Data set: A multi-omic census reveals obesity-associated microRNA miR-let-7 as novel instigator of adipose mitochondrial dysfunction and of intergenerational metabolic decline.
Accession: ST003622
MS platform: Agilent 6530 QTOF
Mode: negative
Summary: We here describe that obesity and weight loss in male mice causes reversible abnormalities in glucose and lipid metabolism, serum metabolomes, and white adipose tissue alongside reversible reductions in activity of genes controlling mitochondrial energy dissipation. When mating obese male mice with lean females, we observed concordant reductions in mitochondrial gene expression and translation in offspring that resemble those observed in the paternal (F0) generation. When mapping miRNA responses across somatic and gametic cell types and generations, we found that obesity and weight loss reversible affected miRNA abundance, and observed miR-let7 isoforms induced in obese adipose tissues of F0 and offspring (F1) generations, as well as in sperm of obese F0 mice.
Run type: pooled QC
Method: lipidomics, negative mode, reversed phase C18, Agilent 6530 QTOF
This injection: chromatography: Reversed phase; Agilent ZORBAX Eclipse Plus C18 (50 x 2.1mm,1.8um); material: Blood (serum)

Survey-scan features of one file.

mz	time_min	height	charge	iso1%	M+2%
823.236	3.01	1.4e3	-	-	-
767.441	3.01	1.2e3	-	-	-
569.229	3.01	1.1e3	-	-	-
557.446	3.02	1.3e3	1	56	-
398.243	3.02	1.1e3	-	-	-
1176.235	3.03	2.5e3	1	45	-
887.660	3.03	2.3e3	1	43	-
340.123	3.03	1.8e3	-	-	-
401.135	3.03	1.7e3	-	-	-
555.211	3.03	1.7e3	-	-	-
599.219	3.03	1.6e3	-	-	-
735.464	3.03	1.5e3	-	-	-
713.440	3.03	1.4e3	1	61	77
1133.671	3.03	1.4e3	1	69	-
477.196	3.03	1.4e3	-	-	-
571.210	3.03	1.3e3	-	-	-
323.218	3.04	3.2e3	1	26	-
116.970	3.04	3.0e3	-	-	-
473.209	3.04	3.0e3	1	31	-
975.682	3.04	2.7e3	1	68	-
1051.669	3.04	2.5e3	1	70	35
517.215	3.04	2.4e3	-	-	-
969.665	3.04	2.2e3	1	67	-
354.208	3.04	2.1e3	-	-	-
937.456	3.04	2.0e3	1	55	-
479.253	3.04	2.0e3	1	46	-
291.197	3.04	1.9e3	-	-	-
422.217	3.04	1.8e3	-	-	-
1057.686	3.04	1.6e3	1	63	-
943.472	3.04	1.6e3	1	53	-
689.462	3.04	1.6e3	-	-	-
675.462	3.04	1.5e3	-	-	-
375.179	3.04	1.4e3	-	-	-
403.120	3.04	1.3e3	-	-	-
653.212	3.04	1.3e3	-	-	-
377.092	3.04	1.2e3	-	-	-
559.199	3.04	1.2e3	-	-	-
280.978	3.04	1.1e3	-	-	-
669.425	3.04	1.1e3	1	60	-
1139.685	3.04	1.1e3	1	57	-
811.674	3.05	3.4e3	1	57	-
351.223	3.05	3.1e3	-	-	-
596.364	3.05	2.8e3	-	-	-
449.248	3.05	2.3e3	-	-	-
405.221	3.05	2.3e3	-	-	-
179.054	3.05	2.0e3	-	-	-
422.129	3.05	2.0e3	-	-	-
531.250	3.05	2.0e3	-	-	-
631.428	3.05	1.7e3	-	-	-
352.222	3.05	1.7e3	-	-	-
253.030	3.05	1.7e3	-	-	-
320.996	3.05	1.5e3	-	-	-
607.465	3.05	1.5e3	-	-	-
675.453	3.05	1.3e3	-	-	-
146.971	3.05	1.2e3	-	-	-
618.346	3.05	1.1e3	-	-	-
224.023	3.05	2.7e3	-	-	-
597.365	3.05	2.0e3	-	-	-
225.004	3.05	1.9e3	-	-	-
335.033	3.05	1.5e3	-	-	-
1019.458	3.05	1.4e3	-	-	-
642.421	3.05	1.2e3	-	-	-
397.242	3.06	2.9e3	-	-	-
750.532	3.06	2.2e3	-	-	-
747.251	3.06	1.5e3	-	-	-
392.211	3.06	1.5e3	-	-	-
430.160	3.06	1.5e3	-	-	-
447.343	3.06	1.5e3	-	-	-
171.094	3.06	1.3e3	-	-	-
643.231	3.06	1.1e3	-	-	-
276.988	3.07	3.2e3	-	-	-
319.236	3.07	1.6e3	-	-	-
283.035	3.07	1.5e3	-	-	-
751.523	3.07	1.4e3	-	-	-
276.990	3.08	2.9e3	-	-	-
741.232	3.08	2.2e3	1	38	-
352.215	3.08	1.3e3	-	-	-
665.465	3.09	1.4e3	-	-	-
445.322	3.09	1.2e3	-	-	-
580.363	3.09	1.1e3	-	-	-
311.171	3.09	1.1e3	-	-	-
469.254	3.10	2.1e3	-	-	-
819.521	3.10	1.3e3	-	-	-
655.424	3.10	1.3e3	1	62	-
641.416	3.10	2.8e3	-	-	-
239.090	3.10	2.2e3	-	-	-
397.236	3.10	1.6e3	-	-	-
96.966	3.10	1.1e3	-	-	-
509.330	3.11	2.7e3	-	-	-
627.016	3.11	1.9e3	-	-	-
737.499	3.11	1.2e3	-	-	-
293.243	3.12	1.5e3	-	-	-
195.084	3.13	1.5e3	-	-	-
297.241	3.13	1.4e3	-	-	-
633.033	3.13	1.2e3	-	-	-
759.494	3.14	2.0e3	1	48	31
835.522	3.14	1.1e3	-	-	-
709.018	3.14	1.1e3	-	-	-
499.171	3.15	2.7e3	1	29	-
551.029	3.15	2.0e3	-	-	-
619.393	3.15	1.5e3	-	-	-
620.449	3.15	1.4e3	-	-	-
456.994	3.15	1.3e3	-	-	-
620.999	3.15	1.3e3	-	-	-
423.149	3.16	1.5e3	-	-	-
335.034	3.16	1.3e3	-	-	-
469.027	3.17	3.4e3	-	-	-
130.943	3.17	1.4e3	-	-	-
576.428	3.18	1.7e3	-	-	-
493.254	3.19	1.9e3	-	-	-
849.251	3.19	1.6e3	-	-	-
641.467	3.20	2.8e3	1	37	-
633.483	3.20	2.4e3	1	60	-
559.466	3.20	2.3e3	-	-	-
767.250	3.20	2.0e3	-	-	-
546.417	3.20	2.4e3	-	-	-
715.478	3.20	2.2e3	-	-	-
225.008	3.20	1.5e3	-	-	-
723.471	3.20	1.4e3	-	-	-
313.078	3.20	1.3e3	-	-	-
495.365	3.21	2.9e3	1	39	-
543.231	3.21	2.7e3	-	-	-
776.540	3.21	1.9e3	1	56	-
597.399	3.21	1.1e3	-	-	-
146.975	3.21	1.1e3	-	-	-
1129.715	3.22	3.2e3	1	69	41
1202.251	3.22	3.2e3	1	45	-
780.540	3.22	3.0e3	1	61	26
683.460	3.22	2.9e3	1	44	36
505.268	3.22	2.9e3	1	36	-
1135.733	3.22	2.6e3	1	63	-
431.239	3.22	2.5e3	-	-	-
581.228	3.22	2.1e3	-	-	-
670.481	3.22	1.9e3	-	-	-
503.215	3.22	1.8e3	-	-	-
644.359	3.22	1.7e3	-	-	-
1193.958	3.22	1.4e3	1	80	-
995.503	3.22	1.4e3	-	-	-
223.139	3.22	1.3e3	-	-	-
1217.737	3.22	1.1e3	1	75	-
1047.712	3.23	3.2e3	1	73	30
965.708	3.23	3.0e3	1	70	31
989.486	3.23	1.9e3	1	53	-
341.203	3.23	1.8e3	-	-	-
557.268	3.23	1.7e3	-	-	-
1211.719	3.23	1.5e3	1	75	-
721.462	3.23	1.4e3	-	-	-
345.259	3.23	1.3e3	-	-	-
1351.951	3.23	1.3e3	1	86	-
803.465	3.23	1.2e3	-	-	-
679.227	3.23	1.1e3	-	-	-
587.254	3.23	1.1e3	-	-	-
597.225	3.23	1.1e3	-	-	-
913.500	3.24	3.3e3	1	56	22
475.263	3.24	3.0e3	1	33	-
448.235	3.24	2.5e3	-	-	-
601.457	3.24	1.9e3	-	-	-
609.480	3.24	1.9e3	1	41	-
727.490	3.24	1.6e3	1	70	-
1275.964	3.24	1.3e3	-	-	-
765.466	3.24	1.8e3	-	-	-
155.002	3.24	1.4e3	-	-	-
585.215	3.24	1.3e3	-	-	-
297.078	3.24	1.1e3	-	-	-
691.262	3.25	3.4e3	1	37	-
431.235	3.25	2.7e3	-	-	-
461.353	3.25	1.7e3	-	-	-
369.297	3.25	1.1e3	-	-	-
1071.489	3.26	1.2e3	-	-	-
709.483	3.26	1.1e3	-	-	-
647.416	3.27	2.0e3	1	47	-
513.243	3.27	1.6e3	-	-	-
791.497	3.27	1.1e3	1	70	-
597.382	3.28	2.1e3	1	48	-
773.265	3.28	1.7e3	1	42	-
300.010	3.28	1.3e3	-	-	-
154.999	3.29	2.0e3	-	-	-
358.995	3.29	1.6e3	-	-	-
449.359	3.29	1.2e3	-	-	-
221.004	3.29	1.1e3	-	-	-
397.227	3.30	1.5e3	-	-	-
335.030	3.30	1.4e3	-	-	-
225.009	3.30	1.3e3	-	-	-
319.225	3.31	1.2e3	-	-	-
634.470	3.32	2.6e3	1	46	-
632.453	3.32	1.3e3	-	-	-
490.281	3.32	1.2e3	-	-	-
203.027	3.32	1.1e3	-	-	-
634.466	3.33	2.5e3	1	48	-
101.000	3.33	1.8e3	-	-	-
423.145	3.33	1.5e3	-	-	-
437.266	3.33	1.4e3	1	41	-
544.383	3.34	2.9e3	1	34	-
239.091	3.34	2.7e3	-	-	-
197.046	3.34	1.7e3	-	-	-
415.305	3.35	1.4e3	-	-	-
495.366	3.36	2.9e3	1	26	-
446.200	3.36	2.8e3	-	-	-
607.419	3.36	2.6e3	-	-	-
254.218	3.37	1.7e3	-	-	-
731.472	3.37	1.7e3	1	43	32
433.253	3.37	1.3e3	-	-	-
495.268	3.38	1.8e3	-	-	-
401.130	3.38	1.1e3	-	-	-
672.448	3.39	2.1e3	1	45	-
671.449	3.39	1.9e3	-	-	-
790.562	3.39	1.6e3	1	58	-
642.436	3.39	1.6e3	-	-	-
608.425	3.39	1.4e3	-	-	-
160.973	3.39	1.1e3	-	-	-
223.140	3.39	1.3e3	-	-	-
179.055	3.40	1.3e3	-	-	-
333.273	3.41	2.0e3	-	-	-
217.119	3.41	1.8e3	-	-	-
305.228	3.41	1.7e3	-	-	-
747.469	3.41	1.5e3	1	63	-
195.085	3.42	1.2e3	-	-	-
983.010	3.43	1.2e3	-	-	-
592.438	3.44	1.8e3	-	-	-
638.438	3.44	3.0e3	-	-	-
305.222	3.44	1.6e3	-	-	-
607.454	3.45	2.1e3	-	-	-
686.462	3.46	3.0e3	-	-	-
1002.522	3.46	1.7e3	1	65	-
471.272	3.46	1.5e3	1	39	-
617.462	3.47	1.4e3	-	-	-
639.439	3.47	1.2e3	-	-	-
719.145	3.48	1.9e3	1	58	91
300.009	3.48	1.2e3	-	-	-
225.005	3.48	1.9e3	-	-	-
240.057	3.48	1.2e3	-	-	-
239.088	3.49	3.1e3	-	-	-
446.206	3.49	2.9e3	-	-	-
369.297	3.49	1.3e3	-	-	-
621.435	3.49	1.3e3	1	49	-
703.439	3.50	1.4e3	1	48	-
664.452	3.50	1.3e3	1	67	-
423.144	3.51	1.4e3	-	-	-
687.457	3.52	1.9e3	1	44	-
221.015	3.52	1.2e3	-	-	-
233.027	3.53	1.6e3	-	-	-
101.004	3.53	1.4e3	-	-	-
202.029	3.53	1.2e3	-	-	-
154.999	3.53	1.6e3	-	-	-
388.028	3.53	1.3e3	-	-	-
684.887	3.53	1.1e3	2	106	-
401.133	3.54	1.2e3	-	-	-
578.451	3.55	1.6e3	-	-	-
138.018	3.56	1.8e3	-	-	-
710.426	3.56	1.6e3	1	46	-
197.046	3.56	1.5e3	-	-	-
377.264	3.56	1.5e3	-	-	-
283.032	3.56	1.3e3	-	-	-
209.003	3.56	1.3e3	-	-	-
195.079	3.56	1.2e3	-	-	-
848.561	3.56	1.2e3	-	-	-
499.172	3.57	2.7e3	-	-	-
627.425	3.57	2.2e3	-	-	-
639.407	3.57	1.7e3	-	-	-
267.231	3.57	1.6e3	-	-	-
849.569	3.57	1.5e3	1	63	-
738.456	3.57	1.4e3	1	50	-
820.461	3.57	1.1e3	-	-	-
374.992	3.58	1.6e3	-	-	-
197.049	3.58	1.7e3	-	-	-
628.451	3.58	1.5e3	-	-	-
456.993	3.58	1.3e3	-	-	-
659.431	3.60	1.5e3	-	-	-
978.528	3.61	1.1e3	1	63	-
158.935	3.62	1.3e3	-	-	-
609.434	3.63	1.2e3	-	-	-
700.477	3.63	3.3e3	1	52	26
306.024	3.64	1.9e3	-	-	-
138.021	3.64	1.2e3	-	-	-
659.419	3.66	1.3e3	-	-	-
630.475	3.67	2.9e3	1	46	-
423.310	3.67	1.9e3	1	41	-
357.278	3.68	3.4e3	1	34	-
203.026	3.68	1.1e3	-	-	-
209.003	3.68	1.3e3	-	-	-
317.282	3.68	1.2e3	-	-	-
233.027	3.69	1.5e3	-	-	-
311.170	3.69	1.2e3	-	-	-
677.433	3.70	2.4e3	1	39	-
792.545	3.70	1.7e3	1	54	48
195.083	3.70	1.4e3	-	-	-
283.031	3.70	1.4e3	-	-	-
305.215	3.71	1.8e3	-	-	-
669.456	3.72	1.7e3	-	-	-
269.086	3.72	1.3e3	-	-	-
321.000	3.72	1.3e3	-	-	-
341.222	3.72	1.3e3	-	-	-
687.261	3.73	2.7e3	1	43	-
224.024	3.73	2.5e3	-	-	-
693.278	3.73	2.4e3	-	-	-
277.183	3.73	1.8e3	-	-	-
395.276	3.73	1.8e3	1	31	-
835.529	3.73	1.5e3	1	70	-
383.315	3.73	1.3e3	-	-	-
829.506	3.73	1.3e3	-	-	-
311.166	3.73	1.3e3	-	-	-
1204.266	3.73	1.1e3	-	-	-
319.229	3.73	1.1e3	-	-	-
368.241	3.73	3.0e3	-	-	-
381.238	3.73	2.9e3	1	27	-
605.259	3.73	2.7e3	1	48	-
753.523	3.73	2.3e3	1	63	25
351.250	3.73	2.1e3	-	-	-
769.264	3.73	1.7e3	1	37	-
775.282	3.73	1.6e3	1	42	-
515.257	3.73	1.6e3	-	-	-
501.243	3.73	1.6e3	-	-	-
253.030	3.73	1.5e3	-	-	-
433.254	3.73	1.4e3	-	-	-
379.253	3.73	1.3e3	-	-	-
362.980	3.73	1.3e3	-	-	-
285.179	3.73	1.3e3	-	-	-
463.243	3.73	1.2e3	-	-	-
602.462	3.73	1.2e3	-	-	-
197.049	3.74	2.0e3	-	-	-
501.238	3.74	1.7e3	-	-	-
335.032	3.74	1.1e3	-	-	-
612.464	3.75	2.9e3	1	39	-
422.136	3.75	1.7e3	-	-	-
305.213	3.76	1.9e3	1	25	-
533.306	3.76	1.8e3	-	-	-
325.181	3.76	1.2e3	-	-	-
851.267	3.76	1.2e3	-	-	-
283.033	3.77	1.3e3	-	-	-
615.310	3.77	1.1e3	-	-	-
154.999	3.77	1.6e3	-	-	-
223.140	3.78	1.5e3	-	-	-
583.398	3.78	1.4e3	1	38	-
233.026	3.78	1.4e3	-	-	-
425.304	3.79	3.3e3	1	30	-
333.277	3.79	2.7e3	1	28	-
353.200	3.79	2.3e3	-	-	-
227.126	3.79	1.9e3	-	-	-
1004.540	3.79	1.5e3	1	76	-
415.302	3.79	1.4e3	-	-	-
855.503	3.80	2.0e3	-	-	-
645.506	3.81	3.1e3	1	53	-
225.007	3.81	1.6e3	-	-	-
792.577	3.81	1.5e3	1	61	-
340.125	3.81	1.2e3	-	-	-
171.096	3.82	1.3e3	-	-	-
778.513	3.83	2.3e3	1	57	-
195.083	3.83	1.2e3	-	-	-
601.467	3.85	2.8e3	-	-	-
374.993	3.85	1.6e3	-	-	-
673.448	3.86	1.5e3	1	42	-
239.091	3.87	3.0e3	-	-	-
225.005	3.87	1.9e3	-	-	-
555.291	3.87	1.4e3	-	-	-
752.472	3.87	1.3e3	1	51	-
555.285	3.87	1.9e3	-	-	-
217.122	3.87	1.6e3	-	-	-
325.309	3.87	1.1e3	-	-	-
158.935	3.88	1.1e3	-	-	-
831.505	3.89	1.6e3	-	-	-
807.502	3.90	2.7e3	1	47	21
401.133	3.90	1.3e3	-	-	-
657.358	3.91	1.5e3	-	-	-
620.999	3.91	1.4e3	-	-	-
685.391	3.91	1.1e3	-	-	-
320.997	3.91	1.1e3	-	-	-
714.502	3.92	2.6e3	1	53	-
606.362	3.92	1.7e3	1	38	-
817.501	3.92	1.4e3	-	-	-
865.497	3.92	1.1e3	-	-	-
1428.825	3.92	1.1e3	1	78	-
101.933	3.93	2.0e3	-	-	-
146.969	3.93	1.2e3	-	-	-
715.034	3.94	1.2e3	-	-	-
203.026	3.94	1.1e3	-	-	-
551.030	3.95	2.7e3	-	-	-
762.506	3.95	2.3e3	-	-	-
633.033	3.95	1.8e3	-	-	-
865.507	3.95	1.1e3	-	-	-
738.507	3.96	2.3e3	1	64	23
101.001	3.96	2.0e3	-	-	-
359.294	3.97	1.9e3	1	40	-
195.081	3.97	1.3e3	-	-	-
389.289	3.97	2.1e3	-	-	-
233.027	3.97	1.8e3	-	-	-
300.010	3.97	1.3e3	-	-	-
763.512	3.97	1.1e3	-	-	-
874.588	3.98	2.8e3	1	64	-
340.122	3.98	1.4e3	-	-	-
171.096	3.98	1.2e3	-	-	-
313.077	3.99	3.4e3	1	36	22
240.060	3.99	2.7e3	-	-	-
165.039	3.99	2.4e3	-	-	-
225.060	3.99	2.3e3	-	-	-
793.165	3.99	1.8e3	1	74	75
321.002	3.99	1.2e3	-	-	-
383.322	3.99	1.1e3	-	-	-
901.544	4.00	1.8e3	1	59	-
545.013	4.01	3.2e3	1	22	-
627.016	4.01	2.6e3	-	-	-
